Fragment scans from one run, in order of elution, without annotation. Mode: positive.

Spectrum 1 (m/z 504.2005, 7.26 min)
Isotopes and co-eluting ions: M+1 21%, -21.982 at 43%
mz	Intensity
70.063	8.36
72.082	4.18
97.031	8.36
115.061	4.18
116.076	4.18
127.062	4.18
289.108	16.71
310.177	8.36
352.200	8.36
358.141	8.36
389.168	20.90
407.245	8.36
459.189	8.36
504.201	100.00

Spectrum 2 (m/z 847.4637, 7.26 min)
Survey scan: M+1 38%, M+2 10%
mz	Intensity
82.870	0.61
114.137	0.61
148.195	0.61
169.100	0.61
181.068	0.61
206.885	0.61
224.101	0.61
249.053	0.61
345.373	0.61
433.924	0.61
482.226	0.61
504.197	1.82
844.902	1.21
847.469	100.00

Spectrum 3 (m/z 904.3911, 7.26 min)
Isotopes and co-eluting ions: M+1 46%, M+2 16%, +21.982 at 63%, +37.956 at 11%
mz	Intensity
86.095	2.61
104.054	5.21
204.092	7.82
248.131	60.69
274.103	5.21
292.112	7.82
366.161	7.82
433.219	13.02
451.225	100.00
613.277	16.00
657.260	33.57
847.453	60.69
847.772	5.21
904.391	26.81

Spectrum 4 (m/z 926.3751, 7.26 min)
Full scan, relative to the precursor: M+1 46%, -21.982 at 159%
mz	Intensity
168.805	2.55
199.130	2.55
204.092	2.55
217.896	2.55
248.131	2.55
324.142	2.55
346.053	2.55
350.182	2.55
451.222	10.20
635.275	15.06
657.271	5.10
904.424	7.65
904.526	5.10
926.382	100.00

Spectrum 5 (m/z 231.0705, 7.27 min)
mz	Intensity
43.013	33.33
70.069	100.00
79.115	33.33
84.050	33.33
86.039	33.33
98.992	33.33
112.030	33.33
116.068	33.33
125.836	33.33
130.058	33.33
150.077	33.33
155.061	28.56
168.072	33.33
170.989	33.33

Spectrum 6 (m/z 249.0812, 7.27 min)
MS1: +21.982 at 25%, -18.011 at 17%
mz	Intensity
46.031	14.65
70.029	37.45
72.083	24.41
73.085	19.53
74.025	27.20
84.086	9.77
88.041	100.00
97.040	24.41
98.032	9.77
99.007	9.77
116.036	14.65
134.052	19.53
150.026	14.65
168.036	14.65

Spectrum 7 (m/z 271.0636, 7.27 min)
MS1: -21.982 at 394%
mz	Intensity
70.034	25.00
71.017	50.00
72.084	25.00
88.044	25.00
97.067	25.00
100.856	25.00
106.128	25.00
110.026	25.00
123.061	100.00
126.065	25.00
127.077	25.00
130.050	25.00
134.061	25.00
152.071	100.00

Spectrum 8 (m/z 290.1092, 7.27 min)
mz	Intensity
46.965	4.47
60.046	13.40
70.065	8.94
72.081	100.00
76.040	8.94
84.051	8.94
88.042	8.94
141.055	8.94
152.047	8.94
170.069	13.40
175.123	8.94
187.062	8.94
192.079	8.94
215.061	8.94

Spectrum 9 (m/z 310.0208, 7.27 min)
mz	Intensity
70.067	8.44
76.025	21.35
78.019	65.14
84.047	35.89
97.033	8.44
118.017	11.24
130.052	16.74
144.033	11.24
146.011	11.24
148.065	8.44
164.023	21.62
177.000	100.00
180.069	14.05
198.088	8.44

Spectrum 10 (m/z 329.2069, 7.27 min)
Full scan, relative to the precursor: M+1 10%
mz	Intensity
60.058	22.50
70.065	99.85
98.986	19.23
112.091	12.62
114.104	17.48
116.073	37.11
127.089	82.62
155.086	36.08
158.095	23.40
175.123	100.00
215.121	23.13
255.156	18.80
312.177	30.03
329.207	52.78

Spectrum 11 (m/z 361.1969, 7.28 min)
mz	Intensity
70.065	100.00
83.063	39.99
112.092	39.99
116.073	60.01
127.092	39.99
140.082	39.99
158.096	39.99
167.053	39.99
175.124	100.00
180.071	39.99
198.947	60.01
212.139	39.99
215.121	39.99
329.199	79.98

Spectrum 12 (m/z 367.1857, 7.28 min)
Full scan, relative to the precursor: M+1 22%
mz	Intensity
59.033	25.00
60.046	25.00
77.952	25.00
82.067	50.00
84.082	25.00
128.077	50.00
152.059	50.00
153.066	50.00
168.010	50.00
176.143	100.00
181.986	75.00
187.114	75.00
205.121	75.00
244.164	50.00

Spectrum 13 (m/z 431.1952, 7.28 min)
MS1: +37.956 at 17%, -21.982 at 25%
mz	Intensity
40.032	33.35
45.991	33.35
70.068	100.00
84.084	33.35
99.057	33.35
102.058	66.70
122.065	33.35
129.108	33.35
169.107	66.70
199.118	66.70
201.096	66.70
227.109	66.70
262.144	66.70
344.173	66.70

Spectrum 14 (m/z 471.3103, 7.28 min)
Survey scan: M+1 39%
mz	Intensity
70.068	11.66
72.082	100.00
130.058	17.50
147.119	11.66
165.038	5.83
169.109	5.83
170.055	5.83
173.099	5.83
180.071	5.83
208.071	11.66
225.091	29.17
342.108	11.66
372.242	11.66
387.114	11.66

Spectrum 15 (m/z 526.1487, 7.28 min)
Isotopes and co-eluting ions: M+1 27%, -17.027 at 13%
mz	Intensity
70.068	17.43
167.086	17.43
177.042	34.86
231.057	34.86
277.040	52.29
297.083	34.86
305.045	100.00
379.084	34.86
380.084	34.86
397.104	34.86
406.088	34.86
434.100	34.86
451.112	69.73
509.126	34.86

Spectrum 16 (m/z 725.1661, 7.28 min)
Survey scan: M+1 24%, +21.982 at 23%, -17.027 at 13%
mz	Intensity
84.038	4.59
86.099	9.18
104.109	4.59
136.072	9.18
150.041	4.59
154.198	4.59
184.079	100.00
186.077	4.59
188.819	4.59
201.112	4.59
223.088	4.59
362.031	9.18
386.069	13.77
725.158	9.18

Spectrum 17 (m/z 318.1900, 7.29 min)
mz	Intensity
46.069	33.33
70.067	100.00
71.051	33.33
88.078	33.33
95.064	33.33
114.105	33.33
116.077	66.65
147.090	66.65
203.159	66.65
214.135	66.65
231.104	66.65
273.170	100.00
301.169	66.65
318.192	66.65

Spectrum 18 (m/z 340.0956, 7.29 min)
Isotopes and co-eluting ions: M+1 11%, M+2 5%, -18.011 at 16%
mz	Intensity
44.050	9.06
76.040	6.70
84.047	28.86
85.042	23.77
99.057	7.07
113.034	7.76
130.051	28.27
131.049	100.00
145.065	13.40
155.089	26.46
181.066	43.51
193.035	13.89
199.078	15.61
256.101	14.00

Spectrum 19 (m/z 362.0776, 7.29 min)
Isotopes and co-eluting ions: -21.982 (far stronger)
mz	Intensity
70.065	24.21
84.047	24.21
85.042	24.21
112.089	24.21
131.049	60.50
152.038	48.41
155.085	48.41
167.049	36.30
177.073	36.30
181.069	36.30
195.079	100.00
221.057	60.50
278.084	36.30
296.095	99.71

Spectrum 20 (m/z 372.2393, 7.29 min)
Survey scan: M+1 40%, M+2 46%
mz	Intensity
70.065	56.25
71.085	18.75
84.088	37.50
100.115	18.75
101.106	37.50
111.093	18.75
123.056	56.25
129.107	100.00
130.063	18.75
135.041	18.75
136.067	18.75
147.085	18.75
244.140	56.25
355.120	37.50

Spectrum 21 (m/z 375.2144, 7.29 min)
mz	Intensity
70.064	100.00
84.082	100.00
129.112	66.65
130.095	100.00
136.065	66.65
158.103	66.65
159.078	66.65
187.079	66.65
189.167	66.65
203.161	66.65
244.142	66.65
260.186	66.65
330.191	66.65
358.188	66.65

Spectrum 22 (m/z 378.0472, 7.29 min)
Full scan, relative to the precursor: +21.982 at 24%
mz	Intensity
46.025	33.33
84.052	33.33
97.873	33.33
101.000	33.33
102.060	33.33
120.069	66.65
129.111	66.65
135.087	66.65
156.079	100.00
166.081	66.65
179.108	100.00
206.074	66.65
312.063	66.65
375.266	66.65

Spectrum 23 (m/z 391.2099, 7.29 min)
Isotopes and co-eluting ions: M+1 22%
mz	Intensity
70.069	11.68
71.085	17.53
101.075	11.68
102.060	11.68
148.119	11.68
149.027	100.00
227.122	47.97
244.155	23.36
262.162	86.77
287.144	11.68
332.176	11.68
360.991	11.68
373.210	11.68
391.211	96.39

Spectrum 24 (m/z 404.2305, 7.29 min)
mz	Intensity
70.064	25.00
74.883	25.00
84.080	75.00
102.056	50.00
112.068	25.00
129.107	100.00
130.088	50.00
182.107	50.00
240.136	50.00
333.191	50.00
386.229	75.00
387.199	50.00
391.211	50.00
404.229	75.00

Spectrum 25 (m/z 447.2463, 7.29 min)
mz	Intensity
57.074	30.44
70.069	15.22
71.087	15.22
85.105	30.44
112.053	76.07
119.958	15.22
124.037	15.22
136.060	15.22
139.087	15.22
140.844	15.22
141.165	15.22
149.029	30.44
430.190	30.44
447.251	100.00

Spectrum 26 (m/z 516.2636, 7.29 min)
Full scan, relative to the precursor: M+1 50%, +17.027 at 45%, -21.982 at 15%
mz	Intensity
88.102	25.00
93.988	25.00
134.029	25.00
136.064	25.00
213.120	25.00
234.096	25.00
244.990	50.00
251.081	25.00
272.184	100.00
295.929	25.00
347.206	25.00
348.089	25.00
387.204	25.00
401.234	25.00

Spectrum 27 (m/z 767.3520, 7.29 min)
mz	Intensity
72.083	5.22
116.050	5.22
173.942	5.22
189.132	5.22
229.106	5.22
229.802	5.22
249.123	10.44
272.186	5.22
283.141	5.22
312.058	5.22
333.204	5.22
577.037	10.44
645.084	10.44
767.341	100.00

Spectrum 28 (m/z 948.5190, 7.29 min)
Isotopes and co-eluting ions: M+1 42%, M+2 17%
mz	Intensity
49.041	0.75
108.883	0.75
178.982	0.75
195.106	0.75
199.244	0.75
216.052	0.75
221.142	0.75
223.086	0.75
231.061	0.75
275.901	0.75
767.345	3.76
767.478	1.50
884.095	1.50
948.514	100.00

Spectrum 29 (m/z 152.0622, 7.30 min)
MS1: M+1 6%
mz	Intensity
43.999	12.90
48.012	12.90
50.023	12.90
54.933	12.90
63.005	15.05
79.060	30.10
92.933	15.05
95.068	15.05
106.066	15.05
107.080	75.29
110.039	60.21
134.069	15.05
135.033	100.00
152.060	45.17

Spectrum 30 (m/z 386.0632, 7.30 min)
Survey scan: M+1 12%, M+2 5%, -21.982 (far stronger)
mz	Intensity
56.050	5.16
70.067	5.16
82.046	2.58
84.047	2.58
101.072	2.58
110.076	2.58
119.015	46.70
120.968	56.30
136.065	5.16
137.062	5.16
152.066	5.16
174.042	100.00
235.002	10.31
306.091	5.16

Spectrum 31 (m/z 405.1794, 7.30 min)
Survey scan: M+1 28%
mz	Intensity
56.053	33.33
57.070	66.65
70.068	33.33
84.046	100.00
97.031	33.33
102.060	33.33
174.045	100.00
212.108	66.65
213.095	66.65
223.075	66.65
235.009	66.65
240.103	66.65
241.093	100.00
290.150	66.65

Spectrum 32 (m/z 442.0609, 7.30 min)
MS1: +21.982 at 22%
mz	Intensity
56.946	2.46
65.046	2.46
97.031	12.28
129.103	4.91
130.053	7.37
135.036	2.46
145.065	2.46
152.060	100.00
176.054	2.46
192.077	2.46
226.081	2.46
226.988	2.46
230.161	2.46
273.124	7.37

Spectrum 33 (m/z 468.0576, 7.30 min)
mz	Intensity
85.029	4.91
97.034	4.91
101.062	4.91
110.077	4.91
112.064	4.91
114.902	4.91
126.025	4.91
136.064	80.22
136.916	4.91
152.060	100.00
243.050	9.83
348.076	19.65
406.269	9.83
408.019	9.83

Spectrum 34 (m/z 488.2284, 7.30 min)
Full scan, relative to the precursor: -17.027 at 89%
mz	Intensity
60.075	9.17
70.070	18.33
84.033	9.17
112.055	9.17
119.976	9.17
136.059	18.33
160.917	9.17
187.016	9.17
199.082	9.17
218.814	9.17
347.174	36.67
470.228	18.33
471.231	18.33
488.231	100.00

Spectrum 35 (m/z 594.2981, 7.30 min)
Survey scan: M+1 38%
mz	Intensity
67.986	3.18
70.065	3.18
72.083	3.18
128.932	3.18
152.062	6.37
177.112	6.37
276.170	6.37
364.074	6.37
391.214	22.67
461.241	6.37
479.267	31.54
488.290	6.37
532.132	6.37
594.290	100.00

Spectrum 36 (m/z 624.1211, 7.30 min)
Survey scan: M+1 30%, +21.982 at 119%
mz	Intensity
42.958	9.79
96.894	9.79
148.071	9.79
152.060	85.55
164.098	9.79
185.853	9.79
208.032	9.79
221.092	19.58
228.125	9.79
249.800	9.79
364.085	100.00
479.264	19.58
532.414	19.58
594.290	39.16

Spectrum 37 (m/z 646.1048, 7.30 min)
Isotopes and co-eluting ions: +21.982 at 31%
mz	Intensity
46.908	6.21
57.008	6.21
60.989	6.21
91.989	6.21
120.970	12.43
152.057	6.21
171.081	6.21
174.047	12.43
179.971	6.21
371.014	12.43
386.069	100.00
442.981	12.43
484.042	12.43
628.368	12.43

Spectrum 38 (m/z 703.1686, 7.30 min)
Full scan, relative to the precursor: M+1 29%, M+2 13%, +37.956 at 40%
mz	Intensity
73.936	13.17
86.096	13.17
97.865	13.17
126.961	13.17
152.057	39.50
174.866	13.17
178.113	13.17
184.083	13.17
215.903	13.17
283.226	13.17
296.926	13.17
364.077	100.00
636.854	26.34
646.359	26.34

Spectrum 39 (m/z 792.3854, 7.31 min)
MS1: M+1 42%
mz	Intensity
70.068	6.94
72.081	6.94
112.126	6.94
113.025	6.94
152.060	6.94
186.100	6.94
217.171	6.94
226.127	13.88
232.008	6.94
251.260	6.94
258.152	6.94
262.824	6.94
703.396	20.83
792.388	100.00

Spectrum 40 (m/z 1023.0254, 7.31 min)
mz	Intensity
219.003	12.54
222.048	12.54
229.926	12.54
232.019	12.54
234.922	12.54
242.964	12.54
255.277	12.54
261.132	12.54
293.930	12.54
297.679	12.54
613.203	25.07
705.029	25.07
792.424	25.07
1023.013	100.00

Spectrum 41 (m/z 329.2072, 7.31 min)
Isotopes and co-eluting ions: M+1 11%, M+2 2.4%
mz	Intensity
60.059	7.87
70.068	100.00
98.986	20.57
114.108	15.31
116.074	14.92
127.092	53.52
140.085	6.82
155.086	19.60
158.096	15.67
175.126	70.80
215.125	21.56
255.162	17.14
312.180	13.17
329.206	47.61

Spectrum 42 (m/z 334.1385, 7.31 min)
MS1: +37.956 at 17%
mz	Intensity
70.071	31.35
112.095	20.90
116.074	20.90
123.055	20.90
127.089	31.35
130.060	20.90
136.064	31.35
141.071	41.80
147.085	100.00
155.093	20.90
159.084	41.80
175.126	31.35
255.158	31.35
329.206	52.25

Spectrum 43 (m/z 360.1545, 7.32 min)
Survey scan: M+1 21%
mz	Intensity
70.067	100.00
71.876	3.18
80.971	3.18
84.047	6.37
88.040	6.37
89.086	3.18
102.059	3.18
109.029	6.37
123.059	3.18
134.055	6.37
175.126	6.37
199.116	41.02
227.122	6.37
245.094	9.55

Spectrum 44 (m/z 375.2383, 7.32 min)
mz	Intensity
97.033	2.89
127.056	2.89
135.035	4.82
152.062	100.00
159.089	2.89
375.241	12.37

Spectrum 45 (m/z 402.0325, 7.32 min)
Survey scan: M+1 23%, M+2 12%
mz	Intensity
62.010	25.00
72.084	25.00
74.958	25.00
97.028	25.00
110.073	25.00
112.062	50.00
129.065	25.00
137.069	50.00
142.039	25.00
190.020	50.00
251.104	50.00
269.979	50.00
287.993	100.00
375.250	50.00

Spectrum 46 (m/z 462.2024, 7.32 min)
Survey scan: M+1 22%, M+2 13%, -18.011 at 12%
mz	Intensity
44.052	28.00
134.048	28.00
136.936	18.66
205.089	37.33
212.106	37.33
213.094	46.66
230.120	28.00
240.097	28.00
241.084	46.66
258.121	28.00
287.988	61.77
341.038	100.00
402.031	46.66
444.177	37.33

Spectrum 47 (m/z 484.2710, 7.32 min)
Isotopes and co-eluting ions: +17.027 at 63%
mz	Intensity
72.083	20.09
101.059	20.09
110.075	20.09
116.074	20.09
152.062	80.37
177.051	40.19
213.100	40.19
227.126	40.19
272.152	40.19
291.965	40.19
309.966	40.19
341.020	40.19
424.004	60.30
484.277	100.00

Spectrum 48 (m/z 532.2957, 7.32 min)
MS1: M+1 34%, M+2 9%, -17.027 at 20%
mz	Intensity
48.024	7.24
70.064	7.24
86.087	7.24
97.031	7.24
101.080	14.48
103.104	7.24
129.103	21.73
143.019	72.07
152.064	14.48
174.042	14.48
185.088	14.48
239.157	21.73
240.143	14.48
532.291	100.00

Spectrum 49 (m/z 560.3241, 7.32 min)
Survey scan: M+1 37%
mz	Intensity
84.083	40.02
129.108	80.05
136.064	60.02
200.142	60.02
257.169	100.00
276.168	60.02
285.169	100.00
287.097	40.02
292.924	40.02
347.206	40.02
348.084	40.02
413.270	40.02
532.307	60.02
542.308	40.02

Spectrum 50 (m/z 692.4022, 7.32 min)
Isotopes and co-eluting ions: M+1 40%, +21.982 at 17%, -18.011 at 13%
mz	Intensity
101.059	3.00
102.056	6.00
129.893	3.00
147.097	3.00
154.147	3.00
169.088	3.00
184.074	3.00
200.152	3.00
202.115	3.00
204.088	3.00
212.102	3.00
213.100	3.00
560.301	12.01
692.392	100.00

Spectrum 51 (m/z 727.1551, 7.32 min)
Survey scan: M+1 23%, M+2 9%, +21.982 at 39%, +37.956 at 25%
mz	Intensity
70.067	3.76
72.087	3.76
73.891	3.76
75.059	3.76
97.001	3.76
152.064	52.34
244.821	3.76
266.157	7.53
322.353	3.76
333.104	3.76
337.210	3.76
364.085	100.00
689.116	7.53
692.407	18.82

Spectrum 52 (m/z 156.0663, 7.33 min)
mz	Intensity
56.051	9.58
58.067	7.12
68.052	5.04
81.046	7.89
82.057	18.43
83.064	64.75
93.049	38.84
95.063	9.88
110.074	100.00

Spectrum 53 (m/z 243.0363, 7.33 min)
mz	Intensity
43.018	2.44
55.044	2.44
56.049	9.77
58.065	4.89
66.036	4.89
68.050	4.89
81.049	9.77
82.055	15.19
83.062	51.86
93.047	31.18
95.062	9.77
98.987	4.89
110.076	100.00
147.081	4.89

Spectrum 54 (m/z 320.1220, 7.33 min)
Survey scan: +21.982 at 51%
mz	Intensity
68.051	20.00
68.990	20.00
70.067	39.99
71.928	20.00
72.048	20.00
84.048	20.00
102.057	39.99
145.965	100.00
148.070	39.99
173.990	39.99
177.959	39.99
191.970	79.98
235.006	39.99
249.081	39.99

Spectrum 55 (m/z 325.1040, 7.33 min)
mz	Intensity
69.038	5.29
70.067	3.53
72.083	47.05
96.029	3.53
97.030	100.00
98.037	3.53
110.079	21.20
112.052	39.01
113.058	36.11
130.055	3.53
138.066	3.53
145.960	3.53
156.079	21.20
170.064	32.93

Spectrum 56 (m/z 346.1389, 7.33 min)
mz	Intensity
53.967	8.47
70.065	100.00
72.084	8.47
97.032	8.47
98.986	23.69
110.073	12.71
112.053	21.17
119.013	16.93
120.968	16.93
134.035	47.17
136.070	8.47
137.069	8.47
156.081	8.47
185.093	21.17

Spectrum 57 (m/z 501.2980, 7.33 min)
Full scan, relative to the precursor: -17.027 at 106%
mz	Intensity
70.068	33.33
72.079	33.33
89.998	33.33
98.986	66.67
112.092	33.33
134.038	33.33
143.048	33.33
155.082	33.33
157.083	33.33
203.077	33.33
212.143	33.33
346.062	100.00
386.229	66.67
442.248	66.67

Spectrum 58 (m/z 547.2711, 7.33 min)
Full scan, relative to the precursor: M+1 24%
mz	Intensity
112.052	1.36
158.094	1.36
161.093	1.36
175.126	1.36
184.083	1.36
310.174	1.36
494.224	1.36
501.294	1.36
503.234	1.36
512.234	1.36
517.266	1.36
529.276	1.36
530.256	1.36
547.270	100.00

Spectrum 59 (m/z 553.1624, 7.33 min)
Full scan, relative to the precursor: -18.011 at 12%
mz	Intensity
112.056	10.80
145.067	5.40
170.043	5.40
181.050	5.40
185.059	5.40
201.030	5.40
305.037	27.00
380.083	10.80
384.042	16.20
453.122	10.80
455.111	21.59
536.117	10.80
547.274	88.96
553.168	100.00

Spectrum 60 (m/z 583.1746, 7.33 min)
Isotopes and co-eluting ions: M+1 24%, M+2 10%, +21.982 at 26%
mz	Intensity
211.028	34.86
227.073	20.39
231.050	68.26
280.051	20.39
304.054	27.66
307.070	45.53
351.095	20.39
355.090	44.95
362.057	25.93
379.092	54.93
454.125	92.63
491.120	24.76
508.133	100.00
583.170	95.36

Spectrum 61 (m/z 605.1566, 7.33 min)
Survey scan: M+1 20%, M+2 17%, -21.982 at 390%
mz	Intensity
265.037	6.74
307.065	6.74
332.045	13.48
379.100	6.74
436.128	6.74
443.002	6.74
454.122	10.10
476.106	55.32
491.108	6.74
508.136	10.10
543.113	10.10
583.170	13.48
583.313	6.74
605.155	100.00

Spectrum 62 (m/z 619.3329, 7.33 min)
mz	Intensity
77.082	5.14
158.017	5.14
162.013	5.14
318.137	5.14
332.043	5.14
404.096	5.14
434.196	5.14
456.287	5.14
484.283	10.28
487.930	5.14
521.067	5.14
602.303	10.28
605.148	15.42
619.329	100.00

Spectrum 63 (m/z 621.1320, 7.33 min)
mz	Intensity
70.071	50.00
78.038	50.00
120.087	50.00
184.073	50.00
187.006	50.00
191.787	50.00
216.875	50.00
258.120	50.00
287.358	50.00
466.016	100.00
506.250	100.00
548.175	100.00
580.049	100.00
619.353	100.00

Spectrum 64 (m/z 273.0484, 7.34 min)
mz	Intensity
43.018	25.00
70.067	75.00
72.084	50.00
83.064	50.00
84.043	25.00
85.002	25.00
93.034	50.00
97.030	100.00
98.039	25.00
98.987	50.00
111.050	50.00
116.073	50.00
139.044	50.00
175.128	50.00

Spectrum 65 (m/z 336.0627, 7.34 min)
mz	Intensity
56.051	4.92
80.046	4.92
84.046	12.29
97.030	36.28
98.033	7.37
104.111	4.92
116.038	7.37
123.058	12.99
124.043	100.00
126.055	27.44
133.066	7.37
157.061	4.92
184.975	4.92
204.092	4.92

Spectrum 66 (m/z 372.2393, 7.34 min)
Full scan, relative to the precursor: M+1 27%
mz	Intensity
70.065	17.50
84.085	26.25
97.030	17.50
123.059	26.25
124.048	26.25
129.107	35.01
147.083	26.25
163.084	17.50
208.149	17.50
209.136	17.50
216.901	17.50
226.163	17.50
244.138	100.00
258.152	17.50

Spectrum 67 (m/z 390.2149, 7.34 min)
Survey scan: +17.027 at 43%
mz	Intensity
72.082	25.00
84.083	50.00
110.076	25.00
129.104	100.00
147.120	50.00
152.050	50.00
153.064	50.00
186.127	50.00
204.144	100.00
226.134	50.00
269.046	50.00
370.890	50.00
372.201	100.00
390.216	75.00

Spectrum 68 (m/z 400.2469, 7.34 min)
mz	Intensity
56.051	12.18
97.031	26.17
98.035	12.18
102.056	52.29
103.065	12.18
127.091	12.18
136.067	58.54
137.069	24.54
155.085	12.18
250.107	58.54
251.108	100.00
329.209	38.16
383.219	16.24
400.249	93.90

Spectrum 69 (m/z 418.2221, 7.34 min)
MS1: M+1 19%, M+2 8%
mz	Intensity
70.068	11.73
84.043	7.82
102.056	11.73
112.090	7.82
115.051	11.73
116.069	7.82
129.107	7.82
136.069	7.82
158.093	7.82
169.066	7.82
175.126	11.73
188.063	7.82
401.203	15.64
418.224	100.00

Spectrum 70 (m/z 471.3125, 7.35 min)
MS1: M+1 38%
mz	Intensity
72.083	100.00
84.083	5.69
112.056	5.69
130.059	5.69
179.067	5.69
208.072	5.69
225.101	8.54
226.172	5.69
256.097	5.69
273.107	5.69
275.188	5.69
325.222	8.54
372.244	8.54
471.319	29.22

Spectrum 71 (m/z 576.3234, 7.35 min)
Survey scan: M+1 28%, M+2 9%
mz	Intensity
70.064	1.72
72.081	3.45
116.073	1.72
152.062	1.72
184.917	1.72
213.138	1.72
246.118	1.72
258.170	1.72
273.112	1.72
314.274	1.72
348.081	1.72
373.234	5.18
471.313	3.45
576.318	100.00

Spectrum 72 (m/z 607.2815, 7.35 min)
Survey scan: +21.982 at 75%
mz	Intensity
124.075	12.77
152.057	12.77
259.110	25.54
276.135	25.54
283.032	25.54
332.150	25.54
377.176	51.07
460.209	25.54
478.098	38.31
492.239	25.54
505.987	25.54
545.122	25.54
576.314	100.00
589.281	25.54

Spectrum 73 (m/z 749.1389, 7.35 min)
mz	Intensity
70.071	21.66
71.934	10.83
150.184	10.83
174.045	10.83
183.934	10.83
250.823	10.83
254.014	10.83
290.964	10.83
355.217	10.83
386.066	100.00
392.772	10.83
607.266	21.66
659.495	21.66
749.149	43.31

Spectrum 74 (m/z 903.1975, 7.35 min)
mz	Intensity
50.972	33.32
70.062	33.32
183.117	33.32
187.110	33.32
386.060	66.64
388.655	33.32
389.215	33.32
397.257	33.32
443.277	33.32
444.153	33.32
445.884	33.32
494.280	100.00
749.357	66.64
903.189	66.64

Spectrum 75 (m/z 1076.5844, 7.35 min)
mz	Intensity
200.803	25.00
213.034	25.00
293.853	25.00
383.772	25.00
406.121	25.00
444.254	50.00
445.253	25.00
581.644	25.00
642.121	25.00
741.453	25.00
903.037	50.00
903.189	50.00
903.531	100.00
935.552	50.00

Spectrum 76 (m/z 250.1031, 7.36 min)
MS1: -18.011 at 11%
mz	Intensity
57.016	25.00
70.069	25.00
72.083	75.00
73.090	25.00
76.025	50.00
81.900	25.00
85.031	50.00
97.032	75.00
101.060	50.00
136.065	75.00
193.244	50.00
205.069	50.00
214.114	50.00
250.102	100.00

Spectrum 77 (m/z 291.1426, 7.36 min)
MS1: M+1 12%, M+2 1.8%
mz	Intensity
70.067	100.00
88.042	23.88
112.090	5.98
113.079	5.28
115.089	12.56
116.074	60.89
131.049	4.37
133.101	3.64
134.048	8.45
158.063	7.70
159.080	12.83
176.072	18.66
228.105	4.30
246.116	12.29

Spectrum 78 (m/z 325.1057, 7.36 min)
mz	Intensity
70.068	65.87
72.083	92.92
88.042	12.89
97.031	100.00
110.074	18.49
112.053	67.24
113.057	41.14
116.076	48.73
156.085	30.47
158.101	9.67
159.082	12.89
170.062	66.85
176.070	12.89
291.137	12.89

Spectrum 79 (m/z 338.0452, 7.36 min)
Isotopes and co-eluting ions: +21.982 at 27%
mz	Intensity
46.066	15.91
84.044	31.81
97.030	31.81
101.065	31.81
113.058	31.81
123.059	31.81
124.043	31.81
126.069	47.73
136.065	31.81
182.086	31.81
183.093	31.81
201.044	31.81
204.042	100.00
242.931	31.81

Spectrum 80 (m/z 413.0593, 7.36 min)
mz	Intensity
70.068	23.27
72.082	11.63
80.054	11.63
86.103	11.63
97.030	100.00
110.101	11.63
119.125	11.63
123.056	58.15
129.068	11.63
136.070	11.63
150.017	11.63
216.095	23.27
351.432	23.27
354.164	23.27

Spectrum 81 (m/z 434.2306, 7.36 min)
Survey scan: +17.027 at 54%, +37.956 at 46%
mz	Intensity
70.068	33.33
71.068	33.33
72.082	66.67
79.052	33.33
84.080	33.33
94.078	33.33
97.037	33.33
110.073	33.33
126.057	33.33
129.111	66.67
130.055	33.33
156.081	66.67
254.168	66.67
416.215	100.00

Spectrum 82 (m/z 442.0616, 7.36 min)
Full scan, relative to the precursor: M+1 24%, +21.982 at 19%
mz	Intensity
70.067	4.63
97.034	6.95
99.063	2.31
101.073	2.31
110.076	2.31
122.076	2.31
129.106	4.63
135.039	4.63
136.062	4.63
137.146	2.31
147.079	2.31
152.064	100.00
262.130	4.63
292.119	4.63

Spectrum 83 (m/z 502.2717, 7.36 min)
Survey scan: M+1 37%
mz	Intensity
46.950	33.32
53.013	33.32
70.067	66.64
84.083	33.32
97.030	33.32
102.089	33.32
128.087	33.32
135.030	66.64
150.896	33.32
152.064	100.00
244.182	100.00
276.128	66.64
387.210	100.00
484.258	66.64

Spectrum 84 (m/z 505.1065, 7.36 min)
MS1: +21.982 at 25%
mz	Intensity
80.094	4.06
97.041	4.06
129.106	4.06
137.056	4.06
149.055	4.06
152.062	100.00
156.048	4.06
162.918	4.06
166.942	4.06
170.069	8.13
179.053	4.06
186.077	4.06
354.085	8.13
364.074	23.33

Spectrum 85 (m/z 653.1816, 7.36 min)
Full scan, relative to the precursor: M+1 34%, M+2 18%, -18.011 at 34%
mz	Intensity
58.077	3.10
61.033	3.10
84.047	3.10
87.007	3.10
124.926	3.10
130.055	3.10
136.078	3.10
152.062	9.31
171.079	32.45
224.263	3.10
228.959	3.10
347.119	6.21
421.112	6.21
591.180	100.00

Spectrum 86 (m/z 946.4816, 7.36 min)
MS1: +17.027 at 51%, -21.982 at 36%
mz	Intensity
140.891	25.00
163.031	25.00
171.051	25.00
193.199	25.00
259.112	25.00
291.137	25.00
332.932	25.00
404.658	25.00
426.116	25.00
435.195	25.00
451.018	25.00
591.180	100.00
653.417	50.00
686.130	75.00

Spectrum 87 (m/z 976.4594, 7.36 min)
mz	Intensity
72.064	9.86
193.893	9.86
251.725	9.86
251.904	9.86
291.144	9.86
387.027	9.86
413.216	9.86
448.985	9.86
449.232	9.86
462.894	9.86
466.733	9.86
528.216	9.86
946.502	19.71
976.452	100.00

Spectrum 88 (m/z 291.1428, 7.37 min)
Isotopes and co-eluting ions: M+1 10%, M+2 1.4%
mz	Intensity
70.068	100.00
88.045	14.16
112.089	6.37
113.076	4.90
115.089	8.50
116.076	51.56
131.050	5.39
133.101	6.65
134.050	6.32
158.100	6.62
159.082	14.64
176.074	17.30
246.118	11.25
291.144	7.67

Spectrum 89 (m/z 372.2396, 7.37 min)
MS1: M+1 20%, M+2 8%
mz	Intensity
70.068	100.00
74.060	8.89
84.084	11.85
88.041	11.85
113.072	8.89
115.093	8.89
116.074	36.55
129.103	8.89
130.061	8.89
158.063	8.89
159.078	14.82
176.067	20.40
244.142	23.36
246.118	22.94

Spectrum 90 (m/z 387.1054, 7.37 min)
mz	Intensity
70.062	25.00
81.045	50.00
84.084	25.00
110.064	25.00
119.015	25.00
120.967	75.00
122.076	50.00
122.894	25.00
126.047	25.00
164.087	75.00
175.050	75.00
224.021	50.00
272.179	100.00
275.244	50.00

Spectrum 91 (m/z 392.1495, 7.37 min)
mz	Intensity
71.088	26.59
72.082	53.17
84.043	13.29
99.897	13.29
112.050	39.87
114.965	13.29
122.102	13.29
123.086	26.59
124.940	26.59
129.108	26.59
149.031	26.59
150.033	26.59
170.060	100.00
389.758	26.59

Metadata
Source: Homo sapiens
Acquired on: ABI Sciex 6600 TripleTOF
Strain: MCF-7
Material: breast cancer cells
Genotype: wild type
Sample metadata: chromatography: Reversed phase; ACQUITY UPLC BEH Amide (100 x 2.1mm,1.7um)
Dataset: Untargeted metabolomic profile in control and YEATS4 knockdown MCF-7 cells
